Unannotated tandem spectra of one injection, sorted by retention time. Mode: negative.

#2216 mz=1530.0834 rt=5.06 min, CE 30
73.6479=8 / 104.3121=8 / 146.3816=9 / 225.8786=8 / 281.2489=78 / 303.2334=100 / 304.2454=49 / 665.0904=11 / 713.0359=16 / 764.5259=56

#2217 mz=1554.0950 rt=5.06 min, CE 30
73.2740=16 / 78.9579=34 / 82.0997=15 / 85.8223=16 / 92.5208=20 / 152.9951=63 / 179.7406=17 / 281.2483=23 / 283.2648=100 / 304.2298=34 / 419.2604=25 / 477.1013=19 / 701.5128=67 / 711.1235=19 / 788.5454=73 / 1337.2494=23 / 1542.9619=21

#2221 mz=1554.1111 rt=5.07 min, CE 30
71.1385=14 / 72.7410=15 / 78.9576=25 / 87.2626=23 / 132.2195=19 / 145.1792=17 / 152.9945=79 / 281.2470=23 / 283.2643=100 / 304.2611=86 / 419.2547=24 / 701.5129=27 / 777.3408=20 / 788.5424=28

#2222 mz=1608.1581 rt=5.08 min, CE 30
79.0980=16 / 80.9427=13 / 112.4384=14 / 214.1827=14 / 303.2318=32 / 304.2484=100 / 305.2475=66 / 439.5390=14 / 626.5947=17 / 713.3456=17 / 750.5468=60 / 768.5577=32 / 991.1987=16 / 1170.3440=17 / 1239.6709=14

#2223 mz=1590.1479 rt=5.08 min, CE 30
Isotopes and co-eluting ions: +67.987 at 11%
144.0239=17 / 179.8643=14 / 262.4236=15 / 268.6779=15 / 303.2344=100 / 304.2504=69 / 711.1443=17 / 750.5435=33 / 852.1931=15 / 1058.4583=18 / 1408.7323=18

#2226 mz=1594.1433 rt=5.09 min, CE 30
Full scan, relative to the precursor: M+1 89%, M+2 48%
135.5709=25 / 159.2404=20 / 181.9161=25 / 186.7295=21 / 205.5865=26 / 303.2315=30 / 304.2415=100 / 305.2495=37 / 530.7418=24 / 711.1683=27 / 750.5462=34 / 768.5418=37 / 773.0238=22 / 921.3511=29 / 1042.3297=22

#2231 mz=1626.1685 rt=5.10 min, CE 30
70.0631=14 / 70.5348=11 / 76.4668=12 / 255.2335=26 / 304.2317=58 / 305.2487=100 / 539.3397=16 / 693.1611=15 / 768.5530=78 / 1044.3563=15

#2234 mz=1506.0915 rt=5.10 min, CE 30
117.5656=5 / 145.9370=5 / 279.2325=100 / 281.2491=52 / 304.2532=27 / 367.1393=6 / 712.6828=8 / 740.5248=26 / 1128.6451=5

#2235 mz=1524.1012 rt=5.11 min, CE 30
71.8496=5 / 82.2790=5 / 113.7880=6 / 279.2331=100 / 281.2484=68 / 304.2522=22 / 327.9410=5 / 364.6753=5 / 600.5142=6 / 711.1586=7 / 740.5253=43 / 1355.8666=6

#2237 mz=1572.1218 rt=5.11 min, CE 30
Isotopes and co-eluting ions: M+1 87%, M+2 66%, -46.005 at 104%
77.1549=17 / 116.4855=20 / 118.3789=18 / 152.9949=22 / 170.0748=19 / 239.0736=22 / 265.8676=20 / 281.2487=43 / 283.2648=100 / 304.2352=71 / 437.2762=26 / 553.5473=20 / 701.5172=26 / 711.0978=31 / 1171.2146=22 / 1288.2401=22

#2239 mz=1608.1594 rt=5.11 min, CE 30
91.4556=15 / 104.3350=13 / 152.4201=17 / 152.7363=15 / 212.2369=17 / 224.9049=16 / 288.8622=15 / 303.2328=29 / 304.2484=100 / 637.7557=18 / 713.4263=31 / 750.5471=20 / 769.5552=19 / 791.7230=17

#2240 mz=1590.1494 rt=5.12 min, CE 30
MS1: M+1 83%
122.2209=43 / 126.1528=41 / 143.5958=41 / 302.7075=44 / 303.2332=82 / 304.2291=100 / 304.2693=84 / 370.4336=48 / 415.3822=43 / 712.8004=48 / 712.9211=43

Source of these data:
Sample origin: Homo sapiens
Acquired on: Thermo Q Exactive HF hybrid Orbitrap
Sample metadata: method: reversed phase C18, negative mode; material: iPSC-derived cardiomyocytes; genotype: wild type; treatment: fatty acid supplementation; mass range: highmz; time: 12 days
Dataset: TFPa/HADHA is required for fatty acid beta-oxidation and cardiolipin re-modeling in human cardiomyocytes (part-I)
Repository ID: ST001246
